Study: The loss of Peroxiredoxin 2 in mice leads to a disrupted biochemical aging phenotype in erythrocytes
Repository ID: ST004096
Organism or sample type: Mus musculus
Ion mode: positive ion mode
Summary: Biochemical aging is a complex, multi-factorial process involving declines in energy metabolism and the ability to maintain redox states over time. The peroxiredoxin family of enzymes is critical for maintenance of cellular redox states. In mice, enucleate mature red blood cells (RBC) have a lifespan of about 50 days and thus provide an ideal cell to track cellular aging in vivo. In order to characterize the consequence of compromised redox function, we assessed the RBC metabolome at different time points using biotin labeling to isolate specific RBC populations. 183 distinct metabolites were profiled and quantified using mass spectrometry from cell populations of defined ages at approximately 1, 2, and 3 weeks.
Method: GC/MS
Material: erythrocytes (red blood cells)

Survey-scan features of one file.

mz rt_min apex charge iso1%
343.3 12.02 1.8e5 1 24
315.1 12.02 1.5e5 - -
133.1 12.02 1.4e5 - -
227.2 12.02 1.2e5 - -
217.1 12.02 1.1e5 - -
193.1 12.02 9.1e4 - -
204.3 12.02 7.4e4 - -
242.2 12.02 7.0e4 - -
206.5 12.02 1.4e5 - -
96.0 12.03 8.3e4 - -
146.4 12.04 9.8e4 - -
149.1 12.04 7.9e4 - -
116.9 12.04 7.5e4 - -
67.1 12.04 1.6e5 - -
81.1 12.04 1.5e5 - -
337.2 12.04 1.4e5 - -
129.4 12.04 1.0e5 - -
95.1 12.04 7.6e4 - -
82.3 12.04 6.8e4 - -
72.5 12.05 1.9e5 - -
202.2 12.06 1.1e5 1 25
340.4 12.06 8.7e4 - -
129.0 12.06 3.4e5 1 11
55.1 12.06 2.7e5 - -
339.3 12.06 2.2e5 - -
145.1 12.06 1.9e5 - -
69.1 12.06 1.5e5 - -
68.1 12.06 9.0e4 - -
93.0 12.06 7.7e4 - -
59.1 12.06 7.7e4 - -
146.1 12.06 7.2e4 - -
57.1 12.07 7.8e4 - -
83.1 12.07 7.7e4 - -
281.1 12.07 1.2e5 1 30
209.0 12.07 9.6e4 - -
148.3 12.07 8.0e4 - -
190.7 12.09 7.0e4 - -
217.2 12.09 1.0e5 - -
191.1 12.10 1.0e5 - -
148.0 12.13 7.1e4 - -
209.0 12.15 9.1e4 - -
72.0 12.15 1.4e5 - -
209.2 12.15 9.9e4 - -
83.1 12.15 9.4e4 - -
201.2 12.15 8.9e4 - -
74.2 12.16 3.4e5 - -
131.2 12.16 3.1e5 - -
69.1 12.16 2.0e5 - -
116.1 12.16 1.8e5 - -
57.1 12.16 1.8e5 - -
130.1 12.16 1.6e5 - -
146.2 12.16 1.4e5 - -
299.2 12.16 1.3e5 - -
339.9 12.16 1.1e5 - -
133.3 12.16 1.1e5 - -
67.1 12.16 9.9e4 - -
71.1 12.16 9.2e4 - -
81.1 12.16 9.0e4 - -
313.4 12.16 8.9e4 - -
56.1 12.16 8.6e4 - -
115.2 12.16 8.1e4 - -
315.1 12.16 7.4e4 - -
339.1 12.16 7.2e4 - -
96.1 12.16 7.0e4 - -
98.1 12.16 7.0e4 - -
297.2 12.16 6.9e4 - -
72.5 12.16 2.8e5 - -
97.1 12.16 9.9e4 - -
143.2 12.16 8.8e4 - -
68.5 12.17 7.0e4 - -
217.1 12.17 1.4e5 - -
205.9 12.17 6.8e4 - -
281.1 12.18 1.5e5 - -
191.2 12.18 8.1e4 - -
148.1 12.18 7.2e4 - -
190.8 12.19 8.3e4 - -
217.4 12.19 7.1e4 - -
156.2 12.19 8.8e4 - -
170.2 12.19 6.9e4 - -
144.2 12.20 2.6e5 - -
116.2 12.20 1.4e5 - -
131.2 12.20 8.9e4 - -
172.2 12.20 8.2e4 - -
174.3 12.20 8.8e4 - -
209.1 12.22 7.8e4 - -
204.7 12.23 9.1e4 - -
129.2 12.23 8.5e4 - -
191.2 12.24 9.2e4 - -
204.2 12.24 8.1e4 - -
129.0 12.24 7.5e4 - -
74.3 12.24 1.1e5 - -
146.6 12.24 1.1e5 - -
221.2 12.24 7.7e4 - -
206.3 12.26 1.3e5 - -
205.8 12.27 8.4e4 - -
209.3 12.30 9.4e4 - -
206.7 12.32 2.0e5 - -
282.9 12.32 7.1e4 - -
96.1 12.34 8.1e4 - -
341.1 12.34 7.4e4 - -
146.3 12.34 7.0e4 - -
190.9 12.35 1.0e5 - -
202.6 12.35 7.9e4 - -
129.0 12.36 1.2e5 - -
217.2 12.36 9.2e4 - -
204.2 12.36 2.8e5 - -
74.1 12.36 1.0e5 - -
219.2 12.36 7.1e4 - -
77.3 12.37 7.0e4 - -
328.3 12.38 1.3e5 1 34
57.2 12.38 7.5e4 - -
193.1 12.38 9.8e4 - -
191.2 12.39 7.5e4 - -
149.1 12.39 6.9e4 - -
96.1 12.40 9.8e4 - -
340.9 12.40 7.5e4 - -
57.1 12.41 3.4e5 - -
71.1 12.41 2.6e5 - -
105.1 12.41 2.0e5 - -
104.1 12.41 1.8e5 - -
69.1 12.41 1.7e5 - -
78.1 12.41 1.5e5 - -
117.1 12.41 1.4e5 - -
70.4 12.41 1.1e5 - -
118.9 12.41 1.0e5 - -
56.2 12.41 1.0e5 - -
106.1 12.41 1.0e5 - -
103.1 12.41 9.3e4 - -
148.4 12.41 8.4e4 - -
83.0 12.41 8.1e4 - -
79.1 12.41 7.4e4 - -
131.9 12.41 7.2e4 - -
301.2 12.41 6.9e4 - -
90.1 12.42 1.4e5 - -
67.0 12.42 1.1e5 - -
77.0 12.42 9.8e4 - -
65.0 12.42 8.1e4 - -
206.6 12.44 1.7e5 - -
74.4 12.44 1.3e5 - -
281.2 12.47 2.0e5 1 26
341.1 12.47 7.0e4 - -
72.3 12.48 1.3e5 - -
205.7 12.49 9.3e4 - -
135.2 12.49 7.1e4 - -
95.0 12.49 6.8e4 - -
129.2 12.51 7.8e4 - -
204.2 12.51 1.9e5 - -
217.2 12.51 1.2e5 1 23
86.4 12.51 7.0e4 - -
203.9 12.51 1.2e5 - -
205.2 12.51 9.8e4 - -
221.3 12.51 8.3e4 1 26
340.9 12.51 7.5e4 - -
191.1 12.52 1.2e5 - -
74.4 12.53 1.1e5 - -
282.1 12.53 8.3e4 - -
206.5 12.54 1.8e5 - -
96.1 12.57 1.4e5 - -
56.2 12.57 1.1e5 - -
299.1 12.58 3.0e5 - -
387.3 12.58 2.3e5 - -
55.1 12.58 2.1e5 - -
97.0 12.58 1.6e5 - -
57.1 12.58 1.6e5 - -
69.2 12.58 1.5e5 - -
300.1 12.58 1.4e5 1 20
191.2 12.58 1.3e5 - -
56.0 12.58 1.2e5 - -
83.1 12.58 1.1e5 - -
81.2 12.58 9.5e4 - -
193.1 12.58 8.3e4 - -
54.2 12.58 6.9e4 - -
129.1 12.58 2.0e5 1 10
217.1 12.58 1.6e5 - -
74.1 12.58 1.5e5 - -
205.1 12.58 1.4e5 - -
206.0 12.58 1.2e5 - -
95.1 12.58 1.1e5 - -
72.0 12.58 1.0e5 - -
388.3 12.58 1.0e5 - -
315.2 12.58 8.9e4 - -
203.4 12.58 8.7e4 - -
221.1 12.58 7.6e4 - -
98.1 12.58 7.6e4 - -
146.4 12.58 9.7e4 - -
148.1 12.59 8.6e4 - -
117.0 12.59 2.0e5 - -
76.5 12.59 8.7e4 - -
121.1 12.59 7.8e4 - -
132.2 12.59 7.0e4 - -
66.0 12.59 6.8e4 - -
79.0 12.60 2.5e5 - -
80.1 12.60 2.2e5 - -
67.1 12.60 2.1e5 1 7
91.1 12.60 1.7e5 - -
93.1 12.60 1.4e5 - -
133.2 12.60 1.2e5 - -
92.2 12.60 1.1e5 - -
121.3 12.60 9.3e4 - -
119.1 12.60 8.7e4 - -
71.1 12.60 7.9e4 - -
78.1 12.60 7.9e4 - -
145.4 12.60 7.7e4 - -
94.1 12.60 7.5e4 - -
131.2 12.60 7.4e4 - -
106.1 12.60 7.0e4 - -
149.1 12.60 6.9e4 - -
77.2 12.60 8.9e4 - -
281.4 12.61 8.1e4 - -
341.1 12.61 7.4e4 - -
282.1 12.62 8.3e4 - -
71.2 12.62 8.1e4 - -
132.8 12.62 7.2e4 - -
56.1 12.65 1.4e5 - -
57.1 12.65 1.1e5 - -
55.1 12.65 9.2e4 - -
129.1 12.66 1.3e5 - -
95.1 12.66 7.5e4 - -
285.4 12.66 7.2e4 - -
67.1 12.67 7.0e4 - -
206.3 12.67 1.4e5 - -
133.2 12.67 9.1e4 - -
69.1 12.68 9.2e4 - -
265.1 12.68 8.1e4 - -
71.3 12.70 7.3e4 - -
206.4 12.71 9.3e4 - -
318.3 12.72 1.7e5 1 31
299.1 12.72 1.4e5 1 32
315.2 12.72 8.1e4 - -
217.0 12.72 7.1e4 - -
314.5 12.72 6.9e4 - -
131.1 12.72 8.8e4 - -
341.1 12.73 9.9e4 - -
77.0 12.73 8.3e4 - -
221.1 12.73 6.8e4 - -
209.1 12.77 1.2e5 - -
283.1 12.78 9.2e4 - -
193.0 12.79 8.1e4 - -
204.2 12.79 7.5e4 - -
299.4 12.80 7.2e4 - -
115.1 12.80 6.8e4 - -
96.0 12.81 1.0e5 - -
117.1 12.82 8.3e4 - -
77.0 12.82 8.3e4 - -
208.1 12.84 2.4e5 - -
282.1 12.85 7.7e4 - -
205.2 12.85 1.4e5 - -
149.2 12.85 7.3e4 - -
204.1 12.85 2.8e5 - -
148.1 12.85 1.1e5 - -
245.2 12.86 1.7e5 1 18
217.2 12.86 1.2e5 - -
258.1 12.86 7.5e4 - -
192.4 12.88 8.1e4 - -
72.1 12.88 7.8e4 - -
355.1 12.88 7.1e4 - -
221.2 12.89 1.0e5 - -
72.5 12.89 2.7e5 - -
341.4 12.89 8.4e4 - -
279.5 12.89 7.4e4 - -
133.1 12.90 1.1e5 - -
193.2 12.90 9.2e4 - -
93.1 12.90 7.2e4 - -
77.3 12.93 6.8e4 - -
355.1 12.95 7.6e4 - -
117.0 12.96 7.5e4 - -
190.8 12.97 8.3e4 - -
205.1 12.97 8.0e4 - -
204.2 12.97 2.9e5 - -
72.3 12.99 1.0e5 - -
146.2 12.99 8.5e4 - -
341.2 12.99 7.5e4 - -
191.1 13.00 1.2e5 - -
72.7 13.00 2.0e5 - -
96.2 13.01 9.8e4 - -
341.1 13.01 1.3e5 - -
283.1 13.01 7.7e4 - -
326.2 13.01 7.1e4 - -
280.8 13.02 1.2e5 - -
221.0 13.04 8.3e4 - -
282.1 13.05 9.7e4 - -
117.1 13.07 1.3e5 - -
118.3 13.07 1.0e5 - -
72.1 13.07 9.0e4 - -
71.1 13.07 3.0e5 - -
104.1 13.07 2.1e5 - -
90.4 13.07 1.9e5 - -
69.1 13.07 1.7e5 - -
119.2 13.07 1.3e5 - -
56.1 13.07 1.3e5 - -
78.1 13.07 1.2e5 - -
79.1 13.07 1.1e5 - -
77.0 13.07 1.0e5 - -
148.1 13.07 9.5e4 - -
85.2 13.07 9.3e4 - -
149.3 13.07 8.3e4 - -
65.0 13.07 8.3e4 - -
70.1 13.07 8.2e4 - -
68.2 13.07 7.8e4 - -
83.3 13.07 7.7e4 - -
106.0 13.07 7.5e4 - -
120.2 13.07 7.4e4 - -
204.2 13.07 9.2e4 - -
97.2 13.07 8.8e4 - -
221.1 13.08 8.9e4 - -
206.0 13.10 7.6e4 - -
372.2 13.10 1.6e5 1 31
355.2 13.10 7.2e4 - -
190.8 13.10 6.9e4 - -
148.2 13.11 8.7e4 - -
149.1 13.12 2.8e5 1 14
71.1 13.12 1.2e5 - -
167.2 13.12 9.4e4 - -
57.1 13.12 8.6e4 - -
74.1 13.13 1.4e5 - -
129.2 13.14 7.5e4 - -
327.1 13.14 6.9e4 - -
221.1 13.16 8.7e4 - -
117.2 13.17 1.0e5 - -
91.1 13.17 7.9e4 - -
282.1 13.17 1.0e5 - -
283.2 13.17 8.1e4 - -
230.2 13.18 2.5e5 1 23
237.1 13.18 1.5e5 - -
133.0 13.18 1.3e5 - -
259.3 13.18 1.1e5 - -
243.1 13.18 1.0e5 1 27
129.1 13.18 7.0e4 - -
102.9 13.18 6.8e4 - -
72.2 13.18 2.2e5 - -
341.1 13.18 1.6e5 - -
218.2 13.18 1.5e5 - -
245.2 13.18 1.5e5 - -
193.1 13.18 1.5e5 - -
103.2 13.18 1.3e5 - -
59.1 13.18 7.2e4 - -
246.1 13.18 7.1e4 - -
280.5 13.19 8.4e4 - -
355.1 13.19 7.1e4 - -
206.1 13.20 8.1e4 - -
125.1 13.22 6.9e4 - -
96.1 13.23 1.2e5 - -
325.2 13.23 6.9e4 - -
206.2 13.25 1.1e5 - -
95.2 13.25 7.6e4 - -
205.3 13.25 7.5e4 - -
133.2 13.25 1.1e5 - -
204.7 13.25 6.9e4 - -
146.8 13.26 2.6e5 - -
221.1 13.26 1.4e5 - -
355.2 13.26 8.3e4 - -
429.2 13.26 9.8e4 1 44
86.1 13.29 7.5e4 - -
190.6 13.29 6.9e4 - -
325.1 13.29 8.3e4 - -
93.1 13.29 7.9e4 - -
57.1 13.29 7.6e4 - -
132.9 13.30 1.0e5 - -
205.6 13.30 9.0e4 - -
341.1 13.31 1.8e5 1 24
355.1 13.32 7.2e4 - -
148.1 13.32 6.9e4 - -
221.2 13.32 8.3e4 - -
77.1 13.34 8.3e4 - -
327.1 13.34 7.8e4 - -
283.3 13.35 1.1e5 - -
204.0 13.35 7.3e4 - -
342.0 13.36 6.8e4 - -
72.6 13.36 3.1e5 - -
299.1 13.36 1.4e5 - -
135.2 13.36 7.9e4 - -
117.0 13.36 7.5e4 - -
95.3 13.37 7.9e4 - -
273.2 13.37 7.0e4 - -
325.1 13.37 9.3e4 - -
146.3 13.37 8.1e4 - -
133.1 13.37 7.9e4 - -
132.3 13.38 7.0e4 - -
204.3 13.39 9.5e4 - -
267.2 13.40 8.5e4 1 30
206.4 13.41 3.0e5 - -
265.2 13.41 8.8e4 - -
117.1 13.41 6.9e4 - -
72.5 13.44 2.2e5 - -
282.1 13.44 1.2e5 - -
95.2 13.45 7.1e4 - -
205.8 13.45 1.5e5 - -
325.2 13.46 7.1e4 - -
149.3 13.46 6.8e4 - -
86.1 13.46 9.0e4 - -
429.1 13.47 8.4e4 - -
146.3 13.47 6.9e4 - -
95.8 13.48 1.0e5 - -
192.2 13.49 6.8e4 - -
193.2 13.49 1.2e5 - -
267.1 13.49 8.9e4 1 28
72.2 13.51 1.5e5 - -
342.3 13.52 8.3e4 - -
267.0 13.52 7.6e4 - -
220.8 13.52 8.7e4 - -
